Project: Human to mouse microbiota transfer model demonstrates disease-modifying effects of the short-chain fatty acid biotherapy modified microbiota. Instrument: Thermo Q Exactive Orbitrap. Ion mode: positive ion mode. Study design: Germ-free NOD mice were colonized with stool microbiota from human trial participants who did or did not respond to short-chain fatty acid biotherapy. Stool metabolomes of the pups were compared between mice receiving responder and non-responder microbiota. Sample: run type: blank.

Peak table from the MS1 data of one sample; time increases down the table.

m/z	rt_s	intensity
256.2641	5	8.1e4
340.1907	10	8.4e4
340.3279	16	1.2e5
212.1288	16	7.6e4
233.9155	17	2.1e5
340.2042	19	9.5e4
128.1073	19	8.7e4
187.1271	21	8.2e4
340.3386	24	1.2e5
128.0821	25	1.6e5
227.1395	25	9.1e4
342.2662	26	7.4e4
413.2891	30	9.1e4
233.9154	32	2.1e5
235.9133	32	2.1e5
453.3972	36	8.2e4
340.3285	38	9.8e4
235.9134	42	2.0e5
190.1190	46	7.4e4
340.2943	48	1.0e5
178.0613	52	7.7e4
103.0868	53	1.9e5
316.1891	53	7.8e4
340.3401	54	8.9e4
304.2486	57	8.1e4
413.2894	57	7.9e4
340.3282	62	1.1e5
340.2034	62	8.7e4
453.3968	62	8.2e4
334.8731	69	7.7e4
98.0714	70	2.2e5
340.3158	71	9.5e4
235.9132	72	2.3e5
122.0716	82	2.0e5
342.2659	88	7.8e4
453.4500	89	8.2e4
122.5474	89	7.7e4
203.9562	90	7.6e4
128.0820	93	1.8e5
297.9137	93	8.5e4
340.1930	96	9.9e4
182.1544	96	7.5e4
340.2040	99	8.6e4
121.9664	102	8.5e4
103.0867	107	1.5e5
340.3162	107	8.5e4
158.0971	108	9.1e4
122.5474	109	9.1e4
453.2372	112	8.0e4
340.3390	115	9.5e4
227.1390	116	8.8e4
348.2573	116	8.0e4
140.0822	120	2.2e5
97.0762	120	1.0e5
166.0978	120	1.0e5
126.0664	120	7.5e4
138.0666	120	7.4e4
161.0919	121	1.0e5
213.1784	121	8.7e4
486.8670	122	7.9e4
340.2264	126	1.5e5
227.1524	128	9.7e4
212.1290	128	8.0e4
98.0714	131	9.8e4
250.1892	132	8.3e4
252.1095	133	8.0e4
235.9132	137	2.3e5
227.1395	138	1.1e5
340.3401	139	1.1e5
110.0715	142	1.3e5
316.1892	146	8.3e4
334.8734	146	8.2e4
340.3157	151	9.4e4
340.1923	152	1.4e5
165.1027	152	7.6e4
453.2400	152	7.5e4
203.1073	154	7.6e4
235.9131	156	1.9e5
312.8925	157	7.5e4
233.9153	167	2.5e5
486.8670	167	7.8e4
348.2574	167	7.7e4
103.0867	169	1.1e5
340.3290	173	1.3e5
340.2040	173	1.0e5
340.3405	177	8.5e4
453.3972	178	8.1e4
252.1094	181	7.4e4
102.1279	188	7.7e4
220.1785	191	1.2e5
342.2662	191	8.3e4
340.1926	194	1.1e5
413.2896	194	8.3e4
110.0715	194	7.7e4
453.2585	196	8.2e4
209.0926	197	8.6e4
156.1135	197	7.8e4
96.9574	198	8.9e4
101.0711	200	1.4e5
98.0714	200	1.0e5
115.0868	203	1.1e5
97.0762	203	8.6e4
314.2696	206	7.4e4
100.1123	207	1.5e5
340.2262	208	1.8e5
340.3162	208	9.8e4
340.2038	209	1.2e5
186.9126	210	8.5e4
188.0924	210	7.7e4
632.8483	211	7.7e4
156.1135	212	9.2e4
340.3291	213	1.1e5
498.3427	215	7.6e4
116.1072	216	8.1e4
340.7188	216	8.0e4
227.1524	218	1.1e5
340.1913	219	1.2e5
213.1784	219	8.4e4
161.0917	220	9.1e4
340.2040	223	8.2e4
211.1082	223	7.6e4
316.1891	228	7.6e4
110.0715	229	1.2e5
227.1393	234	1.0e5
340.3157	235	1.0e5
101.0711	235	9.3e4
413.2895	238	8.8e4
168.1135	238	8.3e4
270.7281	238	8.3e4
203.1073	238	7.6e4
199.1700	238	7.5e4
235.9132	242	2.0e5
190.0504	244	8.7e4
110.0714	245	1.0e5
340.2038	246	9.7e4
275.1756	248	7.6e4
178.0614	249	9.0e4
121.9664	251	8.2e4
453.3970	251	7.5e4
227.1395	254	9.1e4
277.7313	255	8.3e4
233.9154	256	2.4e5
340.3366	256	1.2e5
610.8656	257	7.5e4
98.0714	260	1.5e5
97.0762	260	8.7e4
128.0821	261	1.6e5
340.1804	261	1.2e5
212.1288	261	8.5e4
110.0714	261	8.1e4
453.4488	261	7.7e4
266.9151	264	9.0e4
340.3160	265	1.1e5
348.2575	265	7.5e4
307.0967	266	1.6e5
187.1268	269	8.3e4
161.0915	271	8.8e4
103.0868	274	1.7e5
175.1193	274	7.7e4
342.2657	275	8.5e4
166.0878	276	1.1e5
122.0719	277	8.8e4
190.1189	278	7.4e4
166.0892	282	9.0e4
340.1825	285	1.5e5
340.3275	286	1.1e5
340.2042	286	1.0e5
103.0868	293	1.4e5
196.1082	294	7.9e4
158.0974	294	7.4e4
117.0660	298	8.4e4
413.2894	299	9.4e4
424.8653	300	1.0e5
209.0926	301	7.4e4
167.0820	303	8.6e4
216.1238	303	7.9e4
340.1928	308	1.2e5
215.0702	310	1.3e5
216.1599	311	7.7e4
252.9166	317	7.4e4
279.1134	319	8.4e4
244.1186	319	7.9e4
212.1170	319	7.4e4
166.0895	320	1.0e5
187.1810	320	7.8e4
116.1072	321	8.6e4
236.0921	321	8.6e4
212.0746	322	8.8e4
138.0553	324	7.4e4
389.8128	325	1.1e5
413.2894	325	7.5e4
410.3379	326	8.1e4
179.1295	326	7.5e4
340.3157	328	9.6e4
340.2041	329	1.1e5
225.1029	329	8.9e4
310.2012	330	8.0e4
215.0939	330	7.4e4
196.1081	335	8.7e4
312.8926	336	7.8e4
118.0653	337	1.4e5
212.1293	339	1.0e5
227.1396	342	1.0e5
340.2033	342	1.0e5
340.7187	342	9.1e4
139.0949	346	1.9e5
240.1331	346	8.4e4
453.2408	347	9.0e4
240.1542	348	1.5e5
212.1398	348	7.5e4
113.0904	349	7.4e4
272.1130	350	9.0e4
304.2488	354	7.7e4
143.0818	354	7.6e4
340.3276	355	1.5e5
212.1291	355	1.0e5
227.2128	355	7.5e4
307.2139	356	7.4e4
340.3161	362	1.4e5
453.4292	362	8.6e4
221.1175	363	7.7e4
103.0867	364	1.4e5
453.3974	364	8.3e4
332.1868	367	1.0e5
356.8569	367	9.5e4
238.1807	367	8.1e4
340.0429	367	8.0e4
277.7315	368	9.9e4
148.0396	368	8.2e4
275.1755	368	7.9e4
682.5203	370	1.7e5
213.9318	370	9.6e4
141.0662	370	7.4e4
698.5442	371	9.5e4
476.3306	372	7.4e4
203.1073	373	9.7e4
340.7187	374	1.0e5
340.2943	375	1.4e5
279.1131	375	8.5e4
228.0874	375	8.0e4
225.1238	376	8.8e4
340.2263	378	2.2e5
165.1027	379	1.5e5
240.1331	379	7.4e4
340.1917	380	1.8e5
196.0974	380	9.5e4
340.2041	381	1.9e5
126.0916	381	8.1e4
469.3392	381	7.6e4
198.1494	381	7.5e4
453.4103	382	1.7e5
453.3973	382	1.0e5
294.2189	382	9.8e4
195.0660	382	9.5e4
182.1182	383	7.6e4
153.0914	384	8.1e4
340.7185	386	1.0e5
462.3559	386	8.5e4
352.2531	386	7.8e4
166.0876	387	1.4e5
338.3419	387	8.4e4
453.2395	387	1.1e5
253.1919	387	9.6e4
236.0739	387	9.2e4
299.7130	387	8.0e4
232.1187	388	7.7e4
160.9017	388	7.5e4
272.2591	390	8.3e4
442.9030	390	8.2e4
288.1089	390	7.5e4
167.0821	391	8.0e4
201.1131	392	1.0e5
304.2486	392	9.9e4
164.0923	392	8.3e4
252.9169	392	7.4e4
212.1288	393	1.1e5
243.1858	393	1.1e5
138.0553	393	8.2e4
357.1446	393	8.1e4
179.1295	393	7.8e4
212.0585	394	8.6e4
498.3419	396	1.2e5
141.0662	396	8.3e4
186.9126	396	8.1e4
230.1027	397	8.0e4
187.1448	397	7.9e4
340.3270	398	1.8e5
453.4481	398	8.4e4
124.0872	398	8.4e4
135.1018	398	8.0e4
215.0938	398	7.9e4
216.1601	399	8.7e4
240.1329	399	8.2e4
139.0871	399	7.5e4
226.1805	400	9.0e4
199.1085	400	8.5e4
202.1077	400	8.1e4
610.8659	400	7.6e4
215.0775	401	9.8e4
212.1396	401	8.5e4
211.1082	401	8.2e4
225.1236	401	8.0e4
405.1997	402	2.6e5
340.7182	402	9.5e4
453.2781	403	1.8e5
228.0875	403	8.0e4
159.1130	403	7.9e4
453.3972	405	1.4e5
153.0916	405	8.2e4
212.0745	405	8.2e4
340.1925	406	2.5e5
340.3390	406	2.2e5
227.1393	406	1.6e5
340.8048	406	1.3e5
453.2402	406	1.2e5
453.4648	406	1.2e5
212.0626	406	8.9e4
227.2185	406	8.3e4
302.5657	406	8.2e4
160.1084	407	1.0e5
476.3295	407	9.5e4
213.9317	407	8.2e4
121.9664	407	7.7e4
442.9026	407	7.6e4
166.0887	408	1.6e5
227.1994	408	1.3e5
215.1758	408	9.7e4
173.1655	408	8.3e4
269.1286	409	1.3e5
272.2592	409	8.3e4
182.1181	409	8.3e4
250.1894	410	9.0e4
462.3522	411	1.1e5
167.1072	412	8.0e4
312.8926	412	7.8e4
201.1129	413	1.0e5
393.3127	413	8.6e4
206.1658	413	7.9e4
261.1216	414	1.9e5
146.9259	414	1.0e5
340.2262	415	2.1e5
453.2916	415	1.1e5
302.5658	415	8.2e4
184.0976	415	7.7e4
256.2642	415	7.5e4
208.9393	416	8.7e4
138.0553	416	7.6e4
570.8488	417	7.7e4
526.3753	418	7.7e4
340.3391	419	1.0e5
337.1989	419	8.9e4
216.1238	420	8.4e4
126.0916	420	8.1e4
227.0861	421	9.2e4
340.3158	422	1.5e5
227.1523	423	1.5e5
212.0745	423	1.2e5
340.7183	423	1.2e5
261.1598	423	8.7e4
314.1797	423	7.7e4
209.1025	423	7.5e4
235.1182	424	1.6e5
384.2213	424	1.5e5
244.1186	424	7.8e4
413.2886	425	2.5e5
212.1171	426	1.6e5
340.2047	426	1.4e5
173.1289	426	9.3e4
334.8729	428	9.8e4
212.0570	429	9.5e4
252.1094	430	8.3e4
394.1902	430	8.1e4
358.8792	431	9.4e4
187.0971	431	8.7e4
271.2272	431	7.8e4
161.0713	433	1.2e5
181.1229	433	9.4e4
440.8315	433	9.0e4
340.0432	433	8.3e4
196.1077	433	7.5e4
307.2134	433	8.2e4
199.1700	435	8.4e4
221.1174	435	8.2e4
213.1603	435	8.2e4
120.0658	436	8.2e4
300.7067	437	1.9e5
613.4168	438	1.0e5
200.1287	438	7.8e4
312.8926	439	8.6e4
146.9259	439	8.6e4
476.3299	439	8.0e4
171.1018	439	7.8e4
654.8304	440	8.9e4
155.1295	440	8.6e4
225.1236	440	8.1e4
230.1753	440	7.8e4
179.1295	441	8.3e4
179.1072	441	7.6e4
332.1869	441	7.4e4
212.0685	441	7.4e4
